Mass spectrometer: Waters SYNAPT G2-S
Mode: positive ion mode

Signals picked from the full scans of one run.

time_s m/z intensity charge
240 819.299 1.9e4 -
240 183.116 1.9e4 -
240 187.111 1.7e4 -
240 281.116 1.7e4 -
240 201.127 1.1e4 -
240 169.101 1.1e4 -
240 105.070 9.7e3 -
240 157.101 9.2e3 -
240 399.162 9.1e3 -
240 439.119 8.7e3 -
240 335.147 8.5e3 -
240 130.075 7.9e3 -
240 116.059 7.6e3 -
240 409.131 7.4e3 -
240 144.092 7.2e3 -
240 145.064 6.2e3 -
240 135.080 6.1e3 -
240 155.085 6.1e3 -
240 452.074 6.1e3 -
240 181.101 6.1e3 -
240 440.124 5.4e3 -
240 143.085 5.4e3 -
240 141.069 4.9e3 -
240 195.116 4.9e3 -
240 225.127 4.8e3 -
240 153.069 4.3e3 -
240 261.079 4.3e3 -
240 275.126 4.1e3 -
240 247.131 4.0e3 -
244 833.278 1.8e4 1
244 311.145 1.0e4 -
244 141.018 9.6e3 -
244 152.062 4.2e3 -
247 435.124 9.7e5 1
247 395.132 6.5e5 1
247 191.106 4.6e5 1
247 847.258 2.0e5 1
247 377.121 8.5e4 1
247 359.111 6.0e4 1
247 213.090 4.4e4 -
247 145.101 4.2e4 -
247 331.116 2.2e4 1
247 417.113 1.9e4 -
247 303.121 1.8e4 -
247 349.126 1.5e4 1
247 495.181 1.3e4 -
247 265.104 1.2e4 1
247 842.302 1.1e4 1
247 226.048 1.1e4 2
247 317.068 1.1e4 1
247 313.106 9.9e3 -
247 326.195 7.5e3 -
247 333.130 6.9e3 -
247 391.067 6.7e3 -
247 341.101 6.0e3 1
247 453.100 4.9e3 -
247 201.090 4.2e3 -
252 267.119 1.1e4 -
252 638.684 1.1e4 2
252 844.249 6.6e3 2
260 293.145 5.6e5 1
260 271.164 3.0e5 1
260 130.049 5.8e4 -
260 125.096 2.0e4 -
260 369.149 1.6e4 1
260 253.153 9.3e3 -
264 435.123 1.2e6 1
264 219.101 6.4e5 1
264 259.093 3.0e5 1
264 430.168 1.5e5 1
264 145.101 1.2e5 1
264 429.170 7.9e4 -
264 451.096 7.3e4 1
264 163.075 7.0e4 1
264 117.069 6.8e4 1
264 254.137 5.9e4 -
264 173.095 4.6e4 1
264 297.142 3.5e4 -
264 237.111 3.5e4 1
264 107.049 2.1e4 -
264 328.210 2.1e4 1
264 115.054 1.7e4 -
264 638.181 1.6e4 -
264 119.085 1.5e4 -
264 473.173 1.4e4 1
264 432.114 1.2e4 2
264 155.085 1.1e4 -
264 128.061 7.1e3 -
264 205.121 7.1e3 -
264 311.147 6.1e3 -
264 413.140 5.2e3 1
264 511.161 4.7e3 -
264 344.099 4.0e3 -
269 177.127 6.3e4 -
269 275.058 3.9e4 1
269 256.084 2.5e4 -
269 245.114 2.4e4 1
269 269.135 1.8e4 -
269 301.160 1.2e4 -
269 149.132 8.5e3 -
